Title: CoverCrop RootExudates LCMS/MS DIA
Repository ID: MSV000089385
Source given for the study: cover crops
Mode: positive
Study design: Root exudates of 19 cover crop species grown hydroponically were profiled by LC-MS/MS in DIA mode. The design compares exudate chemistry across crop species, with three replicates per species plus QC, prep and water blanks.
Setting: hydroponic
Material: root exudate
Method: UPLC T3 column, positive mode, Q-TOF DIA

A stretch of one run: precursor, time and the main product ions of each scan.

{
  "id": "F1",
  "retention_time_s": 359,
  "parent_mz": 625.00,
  "mass": [91.0546, 105.0703, 114.0920, 121.0292, 135.0812, 149.0236, 161.0600, 201.0485, 207.0657, 228.1669, 229.0476, 240.1753, 242.1902, 244.2067, 252.1755, 254.1914, 256.2061, 258.2214, 279.0957, 351.2145, 366.2256, 367.1817, 389.2516, 403.1007, 404.1037, 455.3524, 486.2722, 507.3138, 513.1374, 514.1419, 549.3595, 557.1640, 561.2721, 563.3036, 571.1435, 603.2817],
  "I": [13, 14, 29, 12, 16, 77, 13, 12, 54, 16, 57, 52, 12, 40, 43, 56, 33, 17, 14, 52, 16, 14, 42, 87, 15, 25, 14, 14, 100, 23, 16, 30, 12, 17, 22, 12]
}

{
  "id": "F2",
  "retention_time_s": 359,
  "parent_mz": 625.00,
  "mass": [91.0550, 105.0698, 114.0919, 135.0809, 149.0240, 152.1075, 161.0602, 207.0661, 228.1722, 229.0480, 240.1756, 242.1906, 244.2065, 252.1759, 254.1913, 256.2064, 258.2222, 279.0951, 351.2145, 366.2249, 389.2510, 403.1006, 404.1039, 437.3416, 455.3523, 456.3563, 473.3620, 486.2707, 507.3133, 513.1378, 514.1409, 549.3638, 561.2711, 563.3021, 571.1423, 603.2827],
  "I": [17, 13, 31, 19, 66, 15, 16, 53, 20, 51, 55, 13, 44, 52, 43, 40, 17, 13, 43, 30, 59, 77, 12, 18, 54, 16, 18, 21, 13, 100, 22, 13, 17, 19, 18, 19]
}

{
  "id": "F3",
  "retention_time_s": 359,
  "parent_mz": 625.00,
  "mass": [91.0545, 114.0916, 119.0861, 135.0806, 149.0240, 152.1077, 161.0598, 201.0476, 207.0657, 228.1696, 229.0477, 240.1756, 242.1915, 244.2067, 252.1758, 254.1914, 256.2070, 258.2215, 279.0953, 351.2135, 353.0729, 366.2255, 389.2512, 390.2554, 403.1011, 437.3417, 455.3521, 456.3556, 473.3622, 486.2719, 513.1373, 514.1410, 561.2715, 563.3044, 576.3857, 603.2828],
  "I": [16, 32, 14, 21, 50, 18, 19, 15, 37, 23, 28, 51, 16, 44, 61, 40, 39, 13, 16, 33, 14, 38, 95, 17, 46, 34, 100, 31, 34, 26, 67, 14, 16, 19, 14, 19]
}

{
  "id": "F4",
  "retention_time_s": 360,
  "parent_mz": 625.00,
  "mass": [91.0549, 114.0919, 135.0811, 149.0238, 152.1070, 161.0601, 201.0485, 207.0659, 228.1724, 229.0476, 236.1434, 240.1752, 242.1913, 244.2060, 247.0977, 252.1758, 254.1908, 256.2066, 279.0946, 351.2135, 353.0719, 366.2247, 389.2512, 390.2557, 403.1003, 437.3405, 438.3456, 455.3521, 456.3554, 473.3624, 486.2712, 513.1370, 555.2424, 563.3038, 576.3832, 607.3300],
  "I": [11, 28, 20, 27, 12, 12, 12, 19, 14, 12, 12, 35, 12, 35, 12, 51, 30, 31, 11, 22, 14, 23, 98, 17, 15, 32, 11, 100, 30, 34, 18, 21, 11, 16, 13, 13]
}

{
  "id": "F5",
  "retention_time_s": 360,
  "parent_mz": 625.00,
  "mass": [91.0547, 114.0918, 135.0811, 149.0235, 161.0607, 201.0470, 207.0667, 228.1740, 236.1438, 238.1592, 240.1751, 242.1908, 244.2062, 247.0980, 252.1751, 253.1795, 254.1911, 256.2059, 279.0947, 351.2135, 353.0723, 358.2018, 366.2253, 389.2511, 390.2549, 437.3412, 441.2107, 455.3520, 456.3554, 473.3629, 486.2705, 519.2776, 555.2409, 563.3036, 576.3849, 607.3296],
  "I": [10, 25, 22, 19, 10, 10, 16, 12, 13, 11, 25, 12, 31, 14, 52, 12, 33, 28, 11, 16, 16, 13, 10, 100, 19, 30, 12, 84, 25, 27, 10, 10, 11, 19, 13, 29]
}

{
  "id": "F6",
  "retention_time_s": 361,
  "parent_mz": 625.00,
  "mass": [91.0543, 114.0919, 135.0809, 149.0237, 201.0471, 207.0664, 228.1713, 236.1435, 238.1595, 240.1749, 242.1910, 244.2068, 247.0973, 252.1749, 253.1785, 254.1905, 256.2059, 258.2218, 259.2169, 279.0943, 351.2139, 353.0716, 358.2009, 389.2508, 390.2543, 437.3411, 441.2097, 455.3517, 456.3545, 473.3622, 519.2776, 555.2423, 563.3040, 576.3838, 607.3291, 608.3342],
  "I": [8, 20, 22, 20, 8, 14, 17, 11, 13, 21, 9, 26, 12, 45, 8, 35, 24, 8, 10, 10, 10, 11, 10, 100, 19, 24, 18, 55, 15, 16, 9, 8, 22, 14, 44, 13]
}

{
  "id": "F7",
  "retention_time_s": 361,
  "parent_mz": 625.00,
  "mass": [91.0551, 114.0917, 135.0807, 149.0237, 201.0471, 207.0659, 215.1293, 228.1743, 233.1550, 236.1441, 238.1590, 240.1750, 242.1907, 244.2063, 247.0971, 252.1749, 253.1788, 254.1908, 256.2061, 259.2173, 279.0967, 351.2144, 353.0734, 389.2511, 390.2532, 437.3406, 441.2093, 455.3523, 456.3554, 473.3614, 519.2779, 563.3040, 576.3853, 576.8868, 607.3305, 608.3336],
  "I": [6, 17, 17, 16, 7, 11, 6, 8, 9, 8, 12, 19, 6, 22, 6, 34, 8, 29, 18, 10, 9, 8, 7, 100, 18, 17, 17, 28, 8, 9, 6, 20, 12, 7, 44, 12]
}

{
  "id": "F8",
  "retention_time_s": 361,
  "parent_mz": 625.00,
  "mass": [91.0547, 114.0913, 119.0859, 135.0812, 149.0235, 201.0475, 207.0662, 228.1692, 233.1548, 236.1438, 238.1598, 240.1750, 242.1911, 244.2066, 252.1751, 254.1911, 256.2068, 258.2216, 259.2171, 279.0962, 351.2146, 389.2513, 390.2546, 437.3414, 441.2102, 455.3514, 456.3551, 471.1837, 473.3609, 519.2781, 563.3037, 576.3856, 576.8885, 601.1890, 607.3301, 608.3345],
  "I": [6, 13, 5, 15, 13, 5, 9, 9, 7, 5, 9, 17, 5, 19, 24, 20, 16, 5, 11, 8, 5, 100, 18, 11, 16, 16, 5, 12, 6, 5, 15, 9, 6, 16, 27, 8]
}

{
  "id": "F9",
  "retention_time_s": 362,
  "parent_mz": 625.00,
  "mass": [91.0545, 114.0914, 135.0809, 149.0237, 201.0471, 207.0659, 228.1741, 233.1544, 238.1597, 240.1749, 242.1911, 244.2068, 252.1747, 254.1911, 256.2065, 258.2220, 259.2173, 279.0953, 281.1005, 291.1565, 299.1107, 351.2139, 389.2514, 390.2551, 437.3412, 439.3570, 441.2111, 455.3530, 471.1848, 472.1871, 563.3044, 576.3848, 576.8885, 601.1895, 602.1936, 607.3309],
  "I": [4, 12, 13, 12, 5, 9, 4, 5, 6, 16, 5, 18, 18, 13, 13, 4, 8, 6, 7, 4, 4, 6, 100, 18, 8, 4, 12, 11, 23, 5, 10, 8, 5, 47, 15, 13]
}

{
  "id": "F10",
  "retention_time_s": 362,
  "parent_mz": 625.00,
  "mass": [91.0551, 95.0863, 114.0917, 135.0808, 149.0238, 201.0471, 207.0661, 238.1588, 240.1751, 242.1903, 244.2065, 252.1750, 254.1911, 256.2065, 259.2172, 266.1909, 279.0948, 281.1004, 299.1106, 351.2134, 367.1362, 385.1487, 389.2513, 390.2548, 437.3409, 441.2117, 455.3513, 471.1844, 472.1883, 563.3043, 576.3843, 601.1896, 602.1935, 603.1949, 607.3301, 617.1660],
  "I": [5, 4, 11, 12, 11, 5, 7, 4, 13, 5, 15, 15, 9, 12, 5, 4, 5, 10, 6, 5, 5, 5, 95, 17, 6, 7, 7, 33, 6, 7, 6, 100, 30, 7, 5, 4]
}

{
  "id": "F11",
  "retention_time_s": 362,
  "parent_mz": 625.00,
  "mass": [91.0544, 95.0860, 107.0860, 114.0916, 135.0808, 149.0236, 180.1750, 195.0634, 201.0482, 207.0653, 240.1753, 244.2064, 252.1752, 254.1910, 256.2061, 266.1753, 279.0950, 281.1004, 299.1113, 351.2138, 367.1374, 385.1476, 389.2513, 390.2547, 423.3625, 437.3414, 455.3524, 471.1841, 472.1888, 549.3603, 563.3030, 576.3849, 601.1896, 602.1936, 603.1966, 617.1658],
  "I": [3, 3, 3, 6, 12, 7, 3, 3, 3, 4, 7, 8, 8, 5, 8, 5, 4, 9, 5, 4, 4, 4, 60, 11, 4, 3, 4, 30, 6, 4, 4, 3, 100, 29, 7, 3]
}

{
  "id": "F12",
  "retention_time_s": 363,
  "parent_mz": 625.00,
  "mass": [91.0544, 95.0859, 107.0859, 114.0920, 135.0806, 149.0240, 180.1750, 195.0639, 201.0479, 207.0673, 222.1284, 240.1754, 242.1914, 244.2058, 252.1751, 254.1913, 256.2065, 266.1757, 281.1005, 299.1105, 351.2144, 356.1830, 367.1369, 385.1480, 389.2512, 390.2547, 423.3626, 471.1846, 472.1877, 549.3613, 563.3038, 601.1895, 601.4371, 602.1936, 603.1960, 617.1650],
  "I": [3, 2, 2, 5, 11, 5, 2, 3, 2, 3, 3, 5, 3, 5, 5, 4, 6, 4, 8, 5, 3, 2, 4, 4, 43, 8, 4, 27, 5, 3, 3, 100, 3, 29, 7, 4]
}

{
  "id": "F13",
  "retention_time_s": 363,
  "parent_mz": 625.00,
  "mass": [114.0918, 135.0807, 149.0237, 222.1283, 240.1752, 242.1913, 244.2061, 252.1748, 254.1909, 256.2065, 266.1792, 281.1008, 299.1107, 351.2136, 367.1364, 385.1475, 389.2511, 390.2546, 423.3616, 471.1835, 472.1880, 473.1465, 563.3051, 601.1894, 601.4370, 602.1929, 603.1956, 617.1631],
  "I": [3, 8, 4, 4, 3, 2, 3, 3, 3, 5, 3, 5, 3, 2, 2, 2, 34, 7, 4, 17, 3, 2, 2, 100, 4, 29, 7, 4]
}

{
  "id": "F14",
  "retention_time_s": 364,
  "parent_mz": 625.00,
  "mass": [114.0914, 135.0807, 149.0238, 222.1281, 240.1752, 244.2058, 252.1747, 254.1909, 256.2062, 281.1008, 389.2510, 390.2547, 423.3622, 471.1833, 473.1440, 601.1891, 601.4366, 602.1924, 603.1955, 617.1632],
  "I": [3, 5, 4, 5, 3, 2, 2, 4, 3, 3, 27, 5, 3, 8, 2, 100, 4, 30, 7, 3]
}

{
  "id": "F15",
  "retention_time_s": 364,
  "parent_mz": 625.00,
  "mass": [114.0914, 135.0806, 149.0234, 222.1281, 240.1750, 244.2066, 252.1747, 254.1910, 256.2059, 389.2509, 390.2549, 423.3622, 471.1835, 473.1450, 601.1890, 601.4365, 602.1924, 603.1952, 617.1631],
  "I": [2, 3, 4, 7, 3, 2, 2, 6, 3, 23, 4, 3, 3, 3, 100, 4, 30, 7, 4]
}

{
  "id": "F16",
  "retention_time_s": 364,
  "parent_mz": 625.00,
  "mass": [91.0549, 114.0918, 135.0813, 149.0236, 222.1282, 223.1329, 236.1435, 240.1753, 244.2071, 252.1756, 254.1919, 256.2062, 258.2222, 351.2144, 389.2515, 390.2552, 423.3625, 455.3510, 473.1457, 508.2840, 601.1898, 601.4372, 602.1935, 603.1960, 617.1641],
  "I": [2, 3, 3, 4, 9, 2, 2, 4, 3, 3, 9, 4, 2, 2, 25, 5, 3, 2, 2, 2, 100, 4, 30, 7, 4]
}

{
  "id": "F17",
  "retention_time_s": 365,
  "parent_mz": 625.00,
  "mass": [91.0547, 105.0702, 114.0917, 119.0854, 135.0809, 149.0241, 201.0479, 207.0662, 207.1044, 222.1286, 223.1329, 236.1440, 238.1592, 240.1755, 242.1921, 244.2070, 252.1753, 254.1920, 255.1952, 256.2064, 258.2216, 266.1925, 267.0912, 279.0943, 351.2141, 389.2514, 390.2555, 423.3621, 427.2670, 437.3419, 455.3525, 495.2279, 601.1898, 602.1934, 603.1962, 617.1648],
  "I": [4, 3, 6, 3, 4, 6, 3, 3, 3, 17, 4, 5, 3, 8, 3, 5, 7, 16, 3, 8, 5, 3, 7, 3, 6, 43, 8, 4, 3, 3, 5, 6, 100, 28, 6, 4]
}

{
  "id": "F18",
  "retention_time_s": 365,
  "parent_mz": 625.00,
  "mass": [91.0547, 105.0705, 114.0919, 119.0859, 135.0804, 149.0237, 207.1043, 222.1280, 223.1323, 228.1745, 236.1442, 238.1594, 240.1751, 242.1916, 244.2063, 252.1750, 254.1917, 256.2064, 258.2230, 266.1917, 267.0909, 279.0951, 283.0630, 351.2145, 389.2514, 390.2546, 423.3621, 427.2677, 455.3510, 495.2279, 551.3402, 563.3041, 576.3864, 601.1895, 602.1927, 603.1978],
  "I": [11, 10, 16, 9, 9, 11, 9, 46, 10, 7, 15, 7, 21, 7, 14, 20, 29, 20, 13, 7, 21, 7, 7, 20, 98, 18, 8, 7, 10, 18, 8, 7, 7, 100, 27, 7]
}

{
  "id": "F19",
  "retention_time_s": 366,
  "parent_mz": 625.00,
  "mass": [91.0547, 105.0708, 114.0917, 119.0858, 135.0805, 149.0233, 207.0659, 207.1043, 222.1282, 223.1327, 236.1439, 238.1591, 240.1752, 244.2058, 252.1748, 254.1915, 256.2063, 258.2222, 266.1906, 267.0910, 279.0951, 351.2141, 389.2515, 390.2540, 423.3611, 431.2975, 439.3593, 441.2100, 455.3515, 495.2277, 551.3395, 563.3039, 601.1897, 602.1942, 607.3292, 610.9448],
  "I": [14, 11, 20, 10, 11, 10, 9, 14, 73, 15, 18, 8, 23, 16, 27, 26, 25, 17, 8, 20, 9, 31, 100, 18, 11, 8, 8, 20, 8, 14, 10, 10, 39, 10, 8, 8]
}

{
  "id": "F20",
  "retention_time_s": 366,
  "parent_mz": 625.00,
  "mass": [91.0545, 105.0702, 114.0917, 119.0854, 135.0807, 149.0235, 161.0598, 201.0475, 207.0656, 207.1047, 222.1283, 223.1329, 228.1733, 236.1445, 240.1752, 242.1907, 244.2059, 252.1748, 254.1913, 256.2066, 258.2215, 266.1896, 267.0918, 279.0952, 351.2137, 389.2515, 390.2540, 423.3606, 441.2103, 442.2145, 551.3411, 563.3032, 601.1910, 607.3305, 610.9442, 619.4421],
  "I": [14, 10, 24, 9, 16, 11, 11, 11, 10, 21, 100, 21, 12, 18, 27, 12, 21, 30, 22, 29, 19, 9, 13, 11, 30, 92, 15, 12, 45, 10, 11, 11, 15, 10, 10, 11]
}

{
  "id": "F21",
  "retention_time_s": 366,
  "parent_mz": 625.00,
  "mass": [91.0548, 114.0920, 135.0807, 149.0234, 161.0598, 201.0473, 207.0652, 207.1044, 222.1282, 223.1322, 228.2331, 236.1436, 240.1749, 242.1911, 244.2059, 252.1754, 254.1913, 256.2070, 258.2221, 266.1936, 279.0944, 351.2138, 387.2370, 389.2514, 390.2538, 416.3154, 423.3602, 441.2101, 442.2138, 455.3530, 519.2775, 551.3394, 563.3043, 607.3300, 610.9469, 619.4398],
  "I": [13, 27, 21, 12, 22, 11, 11, 22, 100, 18, 10, 12, 30, 15, 21, 26, 23, 34, 21, 12, 11, 23, 14, 73, 13, 10, 11, 79, 17, 13, 10, 11, 11, 10, 10, 28]
}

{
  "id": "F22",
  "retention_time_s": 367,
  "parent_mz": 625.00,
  "mass": [91.0545, 114.0922, 135.0813, 149.0238, 161.0602, 201.0477, 207.0660, 207.1038, 222.1287, 223.1328, 240.1756, 242.1909, 244.2072, 252.1756, 254.1916, 256.2066, 258.2230, 266.1926, 279.0952, 351.2146, 387.2366, 389.2514, 416.3170, 423.3630, 437.3410, 441.2103, 442.2136, 444.1632, 453.2117, 455.3521, 456.3565, 551.3413, 563.3049, 607.3311, 619.4416, 620.4434],
  "I": [13, 36, 30, 14, 40, 14, 15, 17, 79, 15, 45, 19, 22, 30, 27, 36, 22, 14, 16, 19, 20, 60, 18, 14, 18, 100, 21, 12, 13, 35, 13, 12, 11, 17, 56, 19]
}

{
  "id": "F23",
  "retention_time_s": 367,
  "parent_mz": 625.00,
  "mass": [114.0916, 133.0662, 135.0809, 161.0604, 191.1800, 201.1643, 207.0658, 222.1281, 228.1646, 240.1753, 242.1912, 244.2068, 252.1755, 254.1916, 256.2068, 258.2214, 266.1924, 351.2151, 380.1841, 387.2362, 389.2513, 416.3160, 421.3468, 437.3415, 441.2101, 442.2137, 444.1632, 453.2115, 455.3527, 456.3568, 473.3624, 474.0824, 506.3572, 607.3318, 619.4412, 620.4440],
  "I": [40, 20, 44, 83, 23, 21, 21, 62, 18, 62, 25, 27, 45, 37, 47, 33, 24, 21, 19, 27, 57, 30, 20, 39, 96, 20, 19, 30, 100, 28, 20, 19, 36, 37, 93, 30]
}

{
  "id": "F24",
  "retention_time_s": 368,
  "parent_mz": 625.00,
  "mass": [91.0548, 114.0917, 133.0657, 135.0807, 161.0601, 191.1798, 201.1639, 207.0663, 222.1273, 240.1752, 242.1911, 244.2063, 252.1750, 254.1911, 256.2062, 258.2224, 273.1582, 380.1844, 387.2357, 389.2511, 416.3159, 421.3469, 437.3416, 438.3446, 441.2103, 453.2103, 455.3525, 456.3558, 473.3622, 474.0820, 506.3565, 507.3587, 563.3046, 607.3291, 619.4391, 620.4425],
  "I": [10, 20, 11, 23, 54, 17, 15, 11, 17, 33, 15, 13, 27, 21, 24, 15, 10, 10, 16, 22, 13, 17, 37, 10, 29, 18, 100, 30, 28, 9, 40, 12, 11, 28, 41, 13]
}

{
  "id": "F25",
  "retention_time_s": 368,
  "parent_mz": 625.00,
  "mass": [114.0915, 133.0653, 135.0805, 161.0603, 191.1798, 201.1639, 240.1755, 242.1913, 244.2068, 252.1755, 254.1912, 256.2066, 258.2224, 266.1914, 270.2224, 387.2355, 389.2514, 421.3460, 437.3413, 438.3445, 439.3562, 441.2109, 453.2094, 455.3525, 456.3557, 457.3621, 473.3635, 474.3671, 506.3570, 507.3598, 530.2990, 563.3049, 607.3306, 613.3732, 619.4366, 620.4407],
  "I": [12, 7, 12, 30, 10, 8, 19, 11, 9, 16, 14, 15, 9, 6, 6, 9, 9, 10, 29, 9, 7, 9, 8, 100, 31, 8, 33, 11, 39, 10, 6, 9, 20, 9, 17, 6]
}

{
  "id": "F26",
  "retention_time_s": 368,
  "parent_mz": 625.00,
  "mass": [114.0918, 135.0808, 161.0600, 191.1799, 201.0480, 240.1755, 242.1912, 244.2069, 252.1752, 254.1911, 256.2060, 258.2220, 266.1909, 279.0945, 387.2351, 389.2509, 421.3456, 425.3423, 437.3417, 438.3445, 439.3565, 455.3523, 456.3555, 457.3636, 473.3627, 474.3660, 498.2306, 506.3564, 507.3596, 530.2980, 563.3052, 607.3303, 613.3728, 619.4327],
  "I": [8, 6, 15, 6, 4, 14, 7, 6, 11, 11, 10, 8, 4, 4, 7, 5, 5, 4, 28, 9, 6, 100, 30, 9, 39, 12, 4, 28, 7, 5, 6, 11, 10, 8]
}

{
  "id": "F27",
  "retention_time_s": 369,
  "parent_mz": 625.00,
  "mass": [114.0917, 135.0801, 161.0601, 191.0342, 191.1787, 240.1754, 242.1908, 244.2066, 252.1754, 254.1912, 256.2055, 258.2225, 387.2358, 389.2514, 421.3461, 425.3419, 437.3412, 438.3450, 439.3559, 455.3521, 456.3557, 457.3636, 473.3624, 474.3663, 475.3733, 498.2300, 506.3566, 507.3596, 563.3043, 607.3298, 613.3732, 614.3785, 619.4297],
  "I": [6, 4, 7, 6, 4, 10, 5, 4, 8, 10, 7, 6, 6, 4, 4, 4, 26, 8, 5, 100, 32, 11, 43, 13, 4, 4, 16, 4, 4, 7, 10, 3, 7]
}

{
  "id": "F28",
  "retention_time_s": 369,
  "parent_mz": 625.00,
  "mass": [114.0919, 135.0808, 161.0596, 191.0345, 191.1789, 234.1284, 240.1751, 242.1907, 244.2073, 252.1756, 254.1911, 256.2065, 258.2218, 304.0974, 387.2355, 389.2495, 421.3481, 433.2775, 437.3419, 438.3444, 439.3555, 455.3521, 456.3552, 457.3633, 473.3627, 474.3663, 475.3750, 498.2294, 506.3571, 563.3041, 607.3295, 613.3727, 614.3773, 615.3871, 619.4333, 620.4366],
  "I": [7, 4, 5, 12, 4, 4, 11, 5, 4, 7, 10, 8, 7, 4, 6, 4, 4, 4, 27, 8, 6, 100, 31, 12, 43, 13, 5, 4, 8, 4, 6, 10, 4, 4, 11, 4]
}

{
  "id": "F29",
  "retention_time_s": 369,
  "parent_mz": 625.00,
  "mass": [114.0915, 135.0806, 191.0342, 191.1785, 234.1280, 240.1757, 242.1912, 244.2068, 252.1754, 254.1919, 256.2058, 258.2219, 266.1916, 279.0944, 387.2351, 389.2510, 433.2765, 437.3416, 438.3447, 439.3566, 455.3521, 456.3558, 457.3652, 473.3624, 474.3661, 475.3767, 506.3580, 607.3317, 613.3738, 614.3779, 615.3883, 619.4367, 620.4402],
  "I": [9, 7, 24, 5, 7, 15, 8, 6, 10, 15, 9, 11, 5, 5, 8, 5, 7, 28, 8, 9, 100, 31, 14, 41, 12, 6, 6, 9, 10, 4, 5, 22, 8]
}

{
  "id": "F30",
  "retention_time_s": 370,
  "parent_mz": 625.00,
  "mass": [91.0545, 114.0917, 135.0807, 161.0601, 191.0342, 201.0479, 234.1280, 240.1751, 242.1904, 244.2070, 252.1752, 254.1916, 256.2061, 258.2216, 266.1906, 270.2220, 320.1841, 387.2347, 389.2505, 405.2242, 421.3477, 433.2780, 437.3414, 438.3452, 439.3568, 455.3523, 456.3556, 457.3644, 473.3624, 474.3679, 484.3434, 597.1954, 607.3328, 613.3734, 619.4395, 620.4442],
  "I": [7, 18, 14, 10, 42, 8, 9, 24, 17, 10, 16, 25, 18, 18, 9, 8, 8, 14, 9, 8, 8, 16, 31, 10, 17, 100, 30, 17, 37, 11, 7, 10, 18, 11, 56, 19]
}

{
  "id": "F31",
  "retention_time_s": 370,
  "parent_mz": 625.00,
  "mass": [91.0548, 107.0487, 114.0918, 135.0808, 161.0596, 191.0343, 201.0476, 210.1476, 213.1532, 240.1749, 242.1907, 244.2062, 252.1753, 254.1922, 256.2061, 258.2220, 266.1909, 268.2078, 270.2208, 279.0950, 387.2349, 389.2502, 433.2771, 437.3406, 439.3568, 441.1508, 455.3515, 456.3559, 457.3661, 461.1426, 473.3623, 484.3421, 597.1956, 607.3318, 619.4396, 620.4420],
  "I": [13, 12, 32, 25, 16, 50, 13, 12, 12, 34, 37, 16, 26, 46, 27, 35, 18, 12, 16, 14, 23, 14, 31, 30, 35, 11, 75, 24, 20, 12, 28, 21, 21, 25, 100, 34]
}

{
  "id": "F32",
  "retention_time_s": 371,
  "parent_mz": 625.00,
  "mass": [91.0542, 107.0495, 114.0915, 135.0811, 149.0238, 161.0599, 191.0346, 201.0474, 207.0663, 240.1758, 242.1909, 244.2056, 252.1744, 254.1919, 256.2063, 258.2222, 266.1917, 270.2212, 279.0948, 351.2147, 387.2352, 389.2499, 433.2763, 437.3415, 439.3566, 440.3609, 455.3518, 456.3567, 457.3653, 461.1415, 473.3624, 484.3431, 597.1948, 607.3304, 619.4403, 620.4428],
  "I": [18, 17, 40, 33, 15, 21, 31, 17, 17, 38, 48, 19, 28, 57, 36, 44, 23, 21, 19, 19, 23, 16, 43, 26, 60, 17, 42, 15, 25, 27, 16, 23, 18, 29, 100, 32]
}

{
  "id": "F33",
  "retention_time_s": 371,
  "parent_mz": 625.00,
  "mass": [84.9603, 91.0549, 107.0494, 114.0917, 135.0807, 149.0237, 161.0600, 201.0474, 207.0657, 213.1548, 240.1754, 242.1905, 244.2066, 252.1748, 254.1911, 256.2070, 258.2218, 265.1083, 266.1913, 270.2225, 279.0935, 351.2152, 387.2349, 389.2498, 433.2766, 437.3416, 439.3578, 440.3604, 455.3521, 457.3676, 461.1429, 484.3431, 597.1937, 607.3297, 619.4396, 620.4426],
  "I": [17, 20, 18, 44, 37, 18, 24, 20, 18, 16, 41, 45, 20, 33, 68, 41, 56, 17, 29, 25, 22, 21, 22, 20, 48, 30, 100, 28, 32, 32, 49, 17, 17, 36, 69, 21]
}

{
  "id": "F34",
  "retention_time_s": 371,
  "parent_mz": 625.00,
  "mass": [84.9600, 91.0543, 114.0916, 135.0811, 149.0234, 161.0603, 201.0466, 207.0654, 240.1757, 242.1898, 244.2063, 252.1751, 254.1913, 255.1954, 256.2060, 258.2217, 265.1066, 266.1924, 268.2080, 270.2220, 279.0945, 329.1362, 351.2145, 389.2504, 433.2774, 437.3413, 439.3570, 440.3596, 455.3509, 457.3666, 461.1419, 462.1452, 595.3657, 597.1948, 607.3292, 619.4395],
  "I": [16, 26, 46, 36, 21, 32, 18, 18, 42, 39, 20, 36, 70, 16, 39, 57, 23, 38, 17, 29, 23, 35, 22, 19, 46, 33, 100, 30, 28, 34, 75, 17, 18, 18, 37, 33]
}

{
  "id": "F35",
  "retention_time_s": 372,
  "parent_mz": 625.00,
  "mass": [91.0541, 114.0916, 115.0543, 135.0812, 149.0237, 161.0605, 201.0472, 207.0647, 240.1747, 242.1900, 244.2056, 252.1755, 254.1909, 256.2059, 258.2216, 265.1068, 266.1916, 270.2219, 279.0941, 281.1158, 329.1365, 351.2138, 381.1313, 389.2503, 433.2767, 437.3403, 439.3571, 440.3593, 455.3516, 457.3666, 461.1421, 462.1454, 552.3109, 595.3644, 597.1937, 607.3297],
  "I": [28, 37, 17, 29, 23, 33, 17, 23, 33, 37, 17, 43, 60, 33, 51, 27, 34, 26, 18, 16, 61, 18, 27, 20, 43, 28, 74, 23, 21, 22, 100, 19, 16, 17, 18, 28]
}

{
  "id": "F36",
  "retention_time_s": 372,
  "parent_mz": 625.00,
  "mass": [91.0543, 114.0916, 115.0546, 128.0621, 135.0809, 149.0238, 152.0628, 161.0600, 207.0662, 236.1442, 240.1747, 242.1911, 244.2070, 247.0587, 252.1747, 254.1913, 256.2055, 258.2219, 265.1073, 266.1922, 270.2222, 279.0954, 329.1364, 330.1400, 351.2145, 381.1306, 389.2501, 433.2779, 437.3413, 439.3568, 461.1424, 462.1461, 552.3106, 595.3660, 597.1959, 607.3282],
  "I": [30, 34, 17, 19, 22, 24, 15, 35, 26, 17, 30, 35, 17, 16, 40, 51, 28, 47, 30, 31, 27, 18, 99, 18, 15, 41, 17, 38, 21, 40, 100, 21, 20, 15, 16, 19]
}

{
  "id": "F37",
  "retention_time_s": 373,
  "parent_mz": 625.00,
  "mass": [91.0544, 114.0917, 115.0546, 128.0630, 135.0808, 141.0703, 149.0238, 152.0623, 161.0604, 207.0658, 236.1437, 240.1756, 242.1914, 244.2065, 247.0604, 252.1750, 254.1910, 256.2063, 258.2225, 265.1076, 266.1921, 270.2224, 279.0949, 329.1370, 330.1400, 381.1312, 389.2516, 433.2769, 437.3411, 439.3580, 461.1427, 462.1462, 552.3109, 563.3048, 595.3674, 607.3315],
  "I": [27, 26, 14, 17, 17, 12, 19, 13, 30, 18, 16, 27, 29, 12, 14, 33, 37, 23, 37, 26, 27, 23, 15, 100, 18, 46, 12, 27, 14, 21, 88, 17, 17, 15, 12, 12]
}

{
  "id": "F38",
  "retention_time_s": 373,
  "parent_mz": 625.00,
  "mass": [91.0548, 114.0914, 115.0548, 128.0629, 135.0809, 141.0707, 149.0239, 155.0848, 161.0602, 207.0663, 236.1439, 240.1754, 242.1910, 247.0596, 252.1756, 254.1906, 256.2061, 258.2218, 265.1077, 266.1927, 270.2220, 279.0958, 329.1367, 330.1398, 381.1313, 382.1356, 389.2513, 423.3600, 433.2784, 437.3422, 439.3575, 461.1427, 462.1455, 552.3115, 563.3046, 607.3312],
  "I": [26, 20, 13, 15, 15, 11, 17, 11, 32, 18, 15, 24, 23, 16, 26, 28, 20, 28, 22, 22, 23, 11, 100, 18, 45, 10, 11, 11, 20, 12, 14, 85, 18, 11, 13, 11]
}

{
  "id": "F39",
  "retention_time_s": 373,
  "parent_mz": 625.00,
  "mass": [91.0545, 114.0920, 115.0547, 128.0627, 135.0809, 149.0240, 161.0606, 201.0471, 207.0666, 215.0915, 236.1438, 240.1757, 242.1908, 244.2066, 247.0580, 252.1750, 254.1911, 256.2065, 258.2219, 265.1072, 266.1932, 270.2224, 279.0951, 280.1694, 294.1138, 329.1372, 330.1396, 381.1315, 433.2777, 437.3415, 439.3569, 461.1427, 462.1456, 595.3638, 607.3300, 619.4402],
  "I": [23, 23, 12, 13, 15, 17, 37, 10, 18, 11, 11, 23, 21, 11, 15, 21, 29, 18, 30, 20, 22, 29, 10, 11, 10, 100, 17, 42, 17, 14, 13, 90, 19, 10, 14, 11]
}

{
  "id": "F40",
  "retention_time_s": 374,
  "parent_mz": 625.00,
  "mass": [91.0541, 114.0918, 115.0541, 128.0625, 135.0807, 149.0240, 161.0602, 201.0477, 207.0662, 215.0916, 238.1588, 240.1753, 242.1914, 247.0578, 252.1755, 254.1913, 256.2065, 258.2221, 265.1079, 266.1920, 270.2221, 279.0945, 280.1697, 294.1134, 329.1367, 330.1397, 381.1314, 423.3623, 433.2768, 437.3410, 439.3564, 461.1424, 462.1453, 513.2677, 607.3306, 619.4402],
  "I": [18, 23, 11, 13, 14, 20, 42, 12, 19, 13, 11, 23, 19, 16, 22, 39, 20, 34, 20, 22, 39, 11, 13, 11, 88, 16, 29, 12, 16, 13, 11, 100, 21, 11, 15, 27]
}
